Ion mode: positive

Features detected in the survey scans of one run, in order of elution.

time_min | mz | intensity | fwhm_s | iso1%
17.06 | 226.180 | 1.1e2 | 5 | -
17.06 | 464.404 | 1.1e2 | 12 | -
17.06 | 669.549 | 1.1e2 | 14 | -
17.06 | 411.360 | 9.9e1 | 3 | -
17.06 | 687.563 | 9.2e1 | 5 | -
17.06 | 354.335 | 8.6e1 | 3 | -
17.06 | 409.346 | 8.1e1 | 26 | -
17.06 | 704.541 | 6.8e1 | 10 | -
17.06 | 738.623 | 6.5e1 | 7 | -
17.06 | 427.394 | 6.4e1 | 6 | -
17.06 | 495.368 | 6.4e1 | 7 | -
17.06 | 379.370 | 5.8e1 | 3 | -
17.06 | 368.311 | 5.4e1 | 3 | -
17.07 | 650.646 | 1.5e2 | 6 | 54
17.07 | 649.647 | 1.4e2 | 4 | -
17.07 | 554.543 | 1.4e2 | 5 | -
17.07 | 598.510 | 1.3e2 | 5 | -
17.07 | 518.448 | 1.2e2 | 7 | -
17.07 | 530.438 | 1.2e2 | 20 | -
17.07 | 476.404 | 1.2e2 | 8 | -
17.07 | 568.468 | 1.2e2 | 5 | -
17.07 | 407.335 | 1.2e2 | 5 | -
17.07 | 725.608 | 8.2e1 | 10 | -
17.07 | 266.170 | 8.0e1 | 5 | -
17.07 | 175.146 | 7.5e1 | 5 | -
17.07 | 790.595 | 7.3e1 | 17 | -
17.07 | 921.712 | 6.9e1 | 6 | -
17.07 | 1057.893 | 3.7e1 | 5 | -
17.08 | 670.570 | 1.6e2 | 20 | -
17.08 | 584.491 | 1.6e2 | 5 | -
17.08 | 537.495 | 1.5e2 | 6 | -
17.08 | 423.359 | 1.2e2 | 4 | -
17.08 | 525.414 | 1.2e2 | 13 | -
17.08 | 415.303 | 1.0e2 | 4 | -
17.08 | 211.169 | 7.4e1 | 5 | -
17.08 | 367.313 | 7.4e1 | 6 | -
17.09 | 546.474 | 1.5e2 | 11 | -
17.09 | 629.534 | 1.5e2 | 6 | -
17.09 | 492.429 | 1.5e2 | 9 | -
17.09 | 435.361 | 1.4e2 | 26 | -
17.09 | 469.424 | 1.3e2 | 6 | -
17.09 | 466.404 | 1.3e2 | 7 | -
17.09 | 596.602 | 1.3e2 | 11 | -
17.09 | 660.628 | 1.2e2 | 3 | -
17.09 | 483.451 | 1.1e2 | 4 | -
17.09 | 380.331 | 9.8e1 | 4 | -
17.09 | 514.417 | 9.4e1 | 5 | -
17.09 | 403.301 | 9.1e1 | 9 | -
17.09 | 457.345 | 8.8e1 | 5 | -
17.09 | 788.610 | 8.3e1 | 6 | -
17.09 | 660.501 | 7.6e1 | 9 | -
17.09 | 681.559 | 7.5e1 | 5 | -
17.09 | 709.614 | 7.4e1 | 7 | -
17.09 | 761.580 | 5.0e1 | 6 | -
17.09 | 760.567 | 4.9e1 | 3 | -
17.09 | 749.539 | 4.7e1 | 7 | -
17.10 | 532.455 | 1.5e2 | 10 | -
17.10 | 664.638 | 1.4e2 | 7 | -
17.10 | 425.373 | 1.3e2 | 21 | -
17.10 | 616.564 | 1.2e2 | 4 | -
17.10 | 567.460 | 1.1e2 | 6 | -
17.10 | 711.593 | 9.5e1 | 20 | -
17.10 | 526.523 | 9.1e1 | 11 | -
17.10 | 695.578 | 8.4e1 | 11 | -
17.10 | 702.679 | 6.9e1 | 9 | -
17.10 | 481.336 | 5.9e1 | 4 | -
17.11 | 613.513 | 1.6e2 | 27 | -
17.11 | 544.462 | 1.2e2 | 27 | -
17.11 | 471.363 | 1.2e2 | 16 | -
17.11 | 696.598 | 1.1e2 | 13 | -
17.11 | 417.307 | 1.0e2 | 6 | -
17.11 | 381.318 | 9.9e1 | 77 | -
17.11 | 483.373 | 9.9e1 | 4 | -
17.11 | 436.375 | 9.0e1 | 3 | -
17.11 | 666.690 | 5.3e1 | 5 | -
17.11 | 642.549 | 1.5e2 | 12 | -
17.11 | 684.581 | 1.4e2 | 8 | -
17.11 | 646.608 | 1.4e2 | 3 | -
17.11 | 683.548 | 1.3e2 | 5 | -
17.11 | 566.468 | 9.8e1 | 4 | -
17.11 | 727.610 | 8.1e1 | 5 | -
17.11 | 537.165 | 6.9e1 | 11 | -
17.11 | 354.286 | 6.2e1 | 5 | -
17.12 | 588.516 | 1.5e2 | 7 | -
17.12 | 582.587 | 1.5e2 | 4 | -
17.12 | 518.440 | 1.3e2 | 22 | -
17.12 | 540.534 | 1.2e2 | 4 | -
17.12 | 394.334 | 9.0e1 | 11 | -
17.12 | 399.306 | 8.1e1 | 4 | -
17.12 | 751.543 | 7.7e1 | 3 | -
17.12 | 922.714 | 6.0e1 | 8 | -
17.12 | 612.179 | 5.4e1 | 6 | -
17.12 | 458.345 | 5.3e1 | 5 | -
17.12 | 336.297 | 5.0e1 | 8 | -
17.13 | 512.408 | 1.6e2 | 29 | -
17.13 | 541.444 | 1.4e2 | 5 | -
17.13 | 504.419 | 1.3e2 | 5 | -
17.13 | 516.425 | 1.2e2 | 32 | -
17.13 | 450.387 | 1.2e2 | 20 | -
17.13 | 668.573 | 1.0e2 | 7 | -
17.13 | 457.348 | 8.4e1 | 20 | -
17.13 | 313.233 | 6.7e1 | 9 | -
17.13 | 717.551 | 5.9e1 | 3 | -
17.14 | 631.537 | 1.4e2 | 9 | -
17.14 | 439.385 | 1.3e2 | 12 | -
17.14 | 395.335 | 9.8e1 | 9 | -
17.14 | 709.588 | 7.7e1 | 5 | -
17.14 | 368.303 | 6.6e1 | 7 | -
17.14 | 935.750 | 5.1e1 | 5 | -
17.14 | 833.239 | 5.1e1 | 10 | -
17.14 | 793.550 | 4.7e1 | 5 | -
17.15 | 559.477 | 1.6e2 | 7 | -
17.15 | 584.484 | 1.6e2 | 8 | -
17.15 | 424.361 | 1.4e2 | 37 | -
17.15 | 660.614 | 1.3e2 | 3 | -
17.15 | 568.567 | 1.1e2 | 16 | -
17.15 | 789.607 | 5.4e1 | 5 | -
17.16 | 508.461 | 1.5e2 | 7 | -
17.16 | 686.590 | 1.5e2 | 12 | -
17.16 | 405.314 | 1.3e2 | 26 | -
17.16 | 415.297 | 1.3e2 | 27 | -
17.16 | 654.560 | 1.3e2 | 20 | -
17.16 | 697.571 | 1.0e2 | 3 | -
17.16 | 448.373 | 8.0e1 | 8 | -
17.16 | 920.710 | 7.9e1 | 15 | -
17.16 | 715.599 | 7.3e1 | 5 | -
17.16 | 732.565 | 6.0e1 | 6 | -
17.16 | 756.624 | 5.6e1 | 4 | -
17.16 | 584.602 | 5.0e1 | 3 | -
17.16 | 412.358 | 4.3e1 | 5 | -
17.17 | 506.439 | 1.6e2 | 13 | -
17.17 | 464.402 | 1.1e2 | 9 | -
17.17 | 712.609 | 1.1e2 | 14 | -
17.17 | 383.328 | 8.9e1 | 12 | -
17.17 | 716.563 | 6.7e1 | 9 | -
17.17 | 663.464 | 6.5e1 | 4 | -
17.17 | 413.269 | 5.7e1 | 7 | -
17.17 | 413.365 | 4.8e1 | 4 | -
17.17 | 632.590 | 1.6e2 | 8 | -
17.17 | 558.466 | 1.4e2 | 27 | -
17.17 | 714.622 | 1.1e2 | 3 | -
17.17 | 624.632 | 1.0e2 | 6 | -
17.17 | 744.571 | 7.5e1 | 4 | -
17.17 | 367.307 | 6.5e1 | 14 | -
17.17 | 427.392 | 6.4e1 | 3 | -
17.17 | 832.236 | 5.4e1 | 11 | -
17.17 | 797.639 | 4.7e1 | 5 | -
17.18 | 648.612 | 1.6e2 | 15 | -
17.18 | 583.491 | 1.6e2 | 7 | -
17.18 | 642.542 | 1.3e2 | 3 | -
17.18 | 423.357 | 1.2e2 | 2 | -
17.18 | 466.406 | 1.2e2 | 6 | -
17.18 | 669.563 | 1.1e2 | 10 | -
17.18 | 488.392 | 9.6e1 | 12 | -
17.18 | 660.483 | 6.2e1 | 7 | -
17.18 | 426.385 | 5.8e1 | 4 | -
17.18 | 406.320 | 5.7e1 | 4 | -
17.18 | 965.805 | 3.9e1 | 3 | -
17.19 | 509.469 | 1.4e2 | 4 | -
17.19 | 399.318 | 9.1e1 | 3 | -
17.19 | 723.613 | 8.5e1 | 8 | -
17.19 | 678.673 | 8.3e1 | 3 | -
17.19 | 536.167 | 8.2e1 | 13 | -
17.19 | 637.638 | 5.7e1 | 6 | -
17.19 | 834.636 | 4.9e1 | 4 | -
17.20 | 587.492 | 1.6e2 | 6 | -
17.20 | 700.575 | 1.6e2 | 22 | -
17.20 | 684.584 | 1.5e2 | 7 | 66
17.20 | 511.479 | 1.1e2 | 8 | -
17.21 | 560.490 | 1.6e2 | 5 | -
17.21 | 626.547 | 1.3e2 | 4 | -
17.21 | 643.536 | 1.3e2 | 6 | -
17.21 | 641.542 | 1.2e2 | 7 | -
17.21 | 596.602 | 1.2e2 | 5 | -
17.21 | 659.521 | 1.1e2 | 4 | -
17.21 | 380.320 | 9.7e1 | 23 | -
17.21 | 661.610 | 9.0e1 | 5 | -
17.21 | 436.372 | 8.2e1 | 7 | -
17.21 | 533.363 | 8.0e1 | 5 | -
17.21 | 761.571 | 6.1e1 | 4 | -
17.21 | 760.587 | 5.7e1 | 7 | -
17.21 | 523.388 | 5.4e1 | 6 | -
17.22 | 535.479 | 1.6e2 | 4 | -
17.22 | 616.478 | 1.4e2 | 6 | -
17.22 | 452.396 | 1.3e2 | 20 | -
17.22 | 616.565 | 1.2e2 | 4 | -
17.22 | 490.414 | 1.2e2 | 32 | -
17.22 | 746.570 | 9.6e1 | 7 | -
17.22 | 217.102 | 7.7e1 | 9 | -
17.22 | 413.367 | 5.7e1 | 5 | -
17.22 | 612.187 | 5.3e1 | 5 | -
17.22 | 322.291 | 5.0e1 | 23 | -
17.22 | 416.300 | 4.2e1 | 8 | -
17.22 | 513.419 | 1.6e2 | 6 | -
17.22 | 645.550 | 1.5e2 | 7 | -
17.22 | 393.314 | 1.4e2 | 47 | -
17.22 | 698.590 | 1.1e2 | 3 | -
17.22 | 609.505 | 1.1e2 | 5 | -
17.22 | 727.603 | 8.2e1 | 3 | -
17.22 | 489.323 | 6.9e1 | 4 | -
17.22 | 680.684 | 6.6e1 | 3 | -
17.22 | 369.316 | 5.5e1 | 7 | -
17.23 | 585.484 | 1.6e2 | 6 | -
17.23 | 657.547 | 1.3e2 | 22 | -
17.23 | 575.507 | 1.3e2 | 5 | -
17.23 | 466.413 | 1.2e2 | 10 | -
17.23 | 726.634 | 9.5e1 | 10 | -
17.23 | 102.089 | 9.2e1 | 52 | -
17.23 | 692.691 | 7.9e1 | 8 | -
17.23 | 500.404 | 7.7e1 | 14 | -
17.23 | 704.698 | 7.0e1 | 4 | -
17.23 | 718.700 | 5.9e1 | 4 | -
17.23 | 498.496 | 5.5e1 | 4 | -
17.23 | 336.291 | 5.5e1 | 7 | -
17.24 | 523.480 | 1.6e2 | 19 | -
17.24 | 335.275 | 1.2e2 | 18 | -
17.24 | 638.642 | 1.0e2 | 9 | -
17.24 | 516.428 | 9.4e1 | 5 | -
17.24 | 512.505 | 8.1e1 | 5 | -
17.24 | 733.562 | 7.7e1 | 3 | -
17.24 | 748.582 | 5.4e1 | 4 | -
17.24 | 731.561 | 5.4e1 | 4 | -
17.24 | 355.283 | 5.2e1 | 8 | -
17.24 | 879.689 | 3.8e1 | 7 | -
17.24 | 398.353 | 3.8e1 | 3 | -
17.25 | 596.595 | 1.5e2 | 4 | -
17.25 | 560.479 | 1.5e2 | 5 | -
17.25 | 554.545 | 1.2e2 | 7 | -
17.25 | 625.511 | 1.1e2 | 4 | -
17.25 | 394.331 | 9.3e1 | 28 | -
17.25 | 567.568 | 7.9e1 | 5 | -
17.25 | 595.594 | 7.4e1 | 3 | -
17.25 | 754.650 | 7.3e1 | 3 | -
17.25 | 741.607 | 5.5e1 | 5 | -
17.25 | 377.307 | 4.8e1 | 6 | -
17.26 | 559.473 | 1.6e2 | 14 | -
17.26 | 423.349 | 1.4e2 | 8 | -
17.26 | 568.481 | 1.3e2 | 7 | -
17.26 | 443.330 | 1.3e2 | 22 | -
17.26 | 708.675 | 7.4e1 | 5 | -
17.26 | 382.318 | 4.6e1 | 7 | -
17.27 | 569.466 | 1.5e2 | 5 | -
17.27 | 662.635 | 1.2e2 | 6 | -
17.27 | 450.391 | 1.1e2 | 8 | -
17.27 | 705.530 | 7.3e1 | 3 | -
17.27 | 354.283 | 4.9e1 | 4 | -
17.27 | 352.296 | 4.5e1 | 4 | -
17.28 | 698.612 | 1.1e2 | 3 | -
17.28 | 464.396 | 1.1e2 | 3 | -
17.28 | 742.616 | 7.8e1 | 4 | -
17.28 | 426.381 | 6.2e1 | 9 | -
17.28 | 772.609 | 4.6e1 | 4 | -
17.28 | 555.461 | 1.4e2 | 6 | -
17.28 | 471.367 | 1.1e2 | 9 | -
17.28 | 582.489 | 1.0e2 | 5 | -
17.28 | 399.307 | 8.8e1 | 6 | -
17.28 | 217.101 | 8.5e1 | 8 | -
17.28 | 789.614 | 6.1e1 | 6 | -
17.28 | 434.354 | 5.3e1 | 8 | -
17.29 | 510.476 | 1.5e2 | 10 | -
17.29 | 438.380 | 1.4e2 | 15 | -
17.29 | 584.476 | 1.3e2 | 6 | -
17.29 | 437.378 | 1.3e2 | 6 | -
17.29 | 582.586 | 1.1e2 | 4 | -
17.29 | 717.558 | 7.9e1 | 5 | -
17.29 | 533.359 | 7.6e1 | 4 | -
17.29 | 702.679 | 7.5e1 | 7 | -
17.29 | 688.668 | 6.8e1 | 7 | -
17.29 | 427.388 | 6.5e1 | 9 | -
17.30 | 541.444 | 1.5e2 | 7 | -
17.30 | 670.574 | 1.4e2 | 5 | -
17.30 | 554.440 | 8.6e1 | 5 | -
17.30 | 716.546 | 7.6e1 | 8 | -
17.30 | 418.322 | 4.7e1 | 9 | -
17.31 | 542.430 | 1.6e2 | 4 | -
17.31 | 549.493 | 1.6e2 | 7 | -
17.31 | 629.523 | 1.4e2 | 15 | -
17.31 | 701.591 | 1.2e2 | 4 | -
17.31 | 683.558 | 1.1e2 | 8 | -
17.31 | 671.566 | 1.1e2 | 2 | -
17.31 | 474.381 | 8.2e1 | 7 | -
17.31 | 448.374 | 7.1e1 | 3 | -
17.31 | 720.555 | 4.8e1 | 4 | -
17.31 | 935.748 | 3.8e1 | 6 | -
17.32 | 597.513 | 1.6e2 | 4 | -
17.32 | 455.385 | 1.5e2 | 5 | -
17.32 | 618.581 | 1.5e2 | 9 | -
17.32 | 684.574 | 1.3e2 | 4 | -
17.32 | 526.523 | 9.3e1 | 15 | -
17.32 | 472.375 | 6.1e1 | 9 | -
17.32 | 739.609 | 5.8e1 | 5 | -
17.32 | 392.294 | 5.4e1 | 4 | -
17.33 | 676.654 | 1.0e2 | 9 | -
17.33 | 381.313 | 8.6e1 | 6 | -
17.33 | 313.234 | 6.5e1 | 10 | -
17.33 | 981.804 | 3.9e1 | 4 | -
17.33 | 583.480 | 1.5e2 | 12 | -
17.33 | 580.569 | 1.4e2 | 4 | -
17.33 | 610.612 | 1.3e2 | 8 | -
17.33 | 832.243 | 4.3e1 | 6 | -
17.34 | 513.419 | 1.5e2 | 3 | -
17.34 | 574.508 | 1.4e2 | 7 | -
17.34 | 641.538 | 1.3e2 | 4 | -
17.34 | 639.529 | 1.2e2 | 6 | -
17.34 | 747.553 | 1.1e2 | 6 | 66
17.34 | 664.657 | 1.1e2 | 21 | -
17.34 | 421.345 | 1.1e2 | 7 | -
17.34 | 679.571 | 7.3e1 | 5 | -
17.34 | 949.751 | 4.4e1 | 5 | -
17.34 | 824.684 | 4.3e1 | 4 | -
17.35 | 714.615 | 1.2e2 | 4 | -
17.35 | 659.525 | 1.1e2 | 6 | -
17.35 | 565.539 | 1.0e2 | 4 | -
17.35 | 516.421 | 9.7e1 | 5 | -
17.35 | 658.618 | 8.3e1 | 3 | -
17.36 | 499.396 | 1.6e2 | 26 | -
17.36 | 611.515 | 1.3e2 | 7 | -
17.36 | 736.560 | 8.3e1 | 6 | -
17.36 | 406.323 | 5.4e1 | 14 | -
17.37 | 631.535 | 1.4e2 | 3 | -
17.37 | 680.479 | 1.3e2 | 5 | -
17.37 | 405.311 | 1.1e2 | 3 | -
17.37 | 669.569 | 1.1e2 | 3 | -
17.37 | 687.575 | 1.0e2 | 3 | -
17.37 | 697.577 | 1.0e2 | 6 | -
17.37 | 685.434 | 9.3e1 | 5 | -
17.37 | 667.554 | 8.3e1 | 9 | -
17.37 | 731.492 | 8.1e1 | 3 | -
17.37 | 737.585 | 8.0e1 | 5 | -
17.37 | 665.672 | 5.7e1 | 4 | -
17.38 | 547.475 | 1.6e2 | 7 | -
17.38 | 532.456 | 1.5e2 | 17 | -
17.38 | 577.509 | 1.5e2 | 4 | -
17.38 | 746.559 | 8.9e1 | 5 | -
17.38 | 704.695 | 6.4e1 | 3 | -
17.39 | 603.507 | 1.5e2 | 3 | -
17.39 | 433.341 | 9.0e1 | 7 | -
17.39 | 599.504 | 1.6e2 | 11 | -
17.39 | 619.553 | 1.5e2 | 4 | -
17.39 | 541.439 | 1.3e2 | 14 | -
17.39 | 642.542 | 1.2e2 | 6 | -
17.39 | 663.636 | 7.5e1 | 7 | -
17.39 | 949.740 | 5.7e1 | 6 | -
17.39 | 427.302 | 5.1e1 | 3 | -
17.39 | 980.828 | 4.8e1 | 7 | -
17.39 | 336.287 | 4.8e1 | 4 | -
17.40 | 628.522 | 1.6e2 | 9 | -
17.40 | 595.497 | 1.3e2 | 4 | -
17.40 | 540.434 | 1.2e2 | 7 | -
17.40 | 568.475 | 1.1e2 | 4 | -
17.40 | 612.168 | 8.7e1 | 4 | -
17.40 | 725.611 | 7.6e1 | 7 | -
17.41 | 538.517 | 1.6e2 | 10 | -
17.41 | 335.274 | 1.2e2 | 14 | -
17.41 | 706.690 | 7.0e1 | 6 | -
17.42 | 534.471 | 1.6e2 | 6 | -
17.42 | 512.406 | 1.3e2 | 8 | -
17.42 | 405.314 | 1.2e2 | 25 | -
17.42 | 366.316 | 1.2e2 | 21 | -
17.42 | 904.692 | 1.1e2 | 7 | 72
17.42 | 726.629 | 1.0e2 | 5 | -
17.42 | 747.568 | 9.3e1 | 9 | -
17.42 | 488.390 | 9.2e1 | 6 | -
17.42 | 431.324 | 9.1e1 | 6 | -
17.42 | 713.604 | 8.5e1 | 14 | -
17.42 | 553.538 | 7.8e1 | 4 | -
17.42 | 460.363 | 7.1e1 | 16 | -
17.42 | 367.316 | 5.1e1 | 6 | -
17.43 | 597.502 | 1.6e2 | 8 | -
17.43 | 561.495 | 1.5e2 | 7 | -
17.43 | 439.383 | 1.3e2 | 6 | -
17.43 | 516.431 | 1.1e2 | 5 | -
17.43 | 462.383 | 1.0e2 | 31 | -
17.43 | 450.385 | 1.0e2 | 14 | -
17.43 | 511.479 | 9.2e1 | 5 | -
17.43 | 905.686 | 6.5e1 | 6 | -
17.43 | 291.246 | 4.6e1 | 7 | -
17.44 | 495.442 | 1.6e2 | 9 | -
17.44 | 560.490 | 1.5e2 | 11 | -
17.44 | 464.402 | 1.2e2 | 5 | -
17.44 | 726.620 | 1.1e2 | 15 | -
17.44 | 425.373 | 1.0e2 | 9 | -
17.44 | 611.184 | 3.8e1 | 5 | -
17.44 | 584.481 | 1.6e2 | 9 | -
17.44 | 441.364 | 1.6e2 | 4 | -
17.44 | 860.667 | 1.5e2 | 7 | 61
17.44 | 530.440 | 1.4e2 | 15 | -
17.44 | 698.600 | 1.3e2 | 11 | -
17.44 | 655.538 | 1.3e2 | 6 | -
17.44 | 540.529 | 1.2e2 | 5 | -
17.44 | 652.650 | 9.8e1 | 5 | -
17.44 | 667.542 | 8.8e1 | 3 | -
17.44 | 865.632 | 8.5e1 | 5 | -
17.44 | 758.591 | 5.9e1 | 7 | -
17.44 | 720.713 | 5.1e1 | 4 | -
17.44 | 432.336 | 4.7e1 | 5 | -
17.45 | 547.476 | 1.5e2 | 6 | -
17.45 | 584.490 | 1.5e2 | 14 | -
17.45 | 635.575 | 1.5e2 | 14 | -
17.45 | 417.310 | 1.3e2 | 19 | -
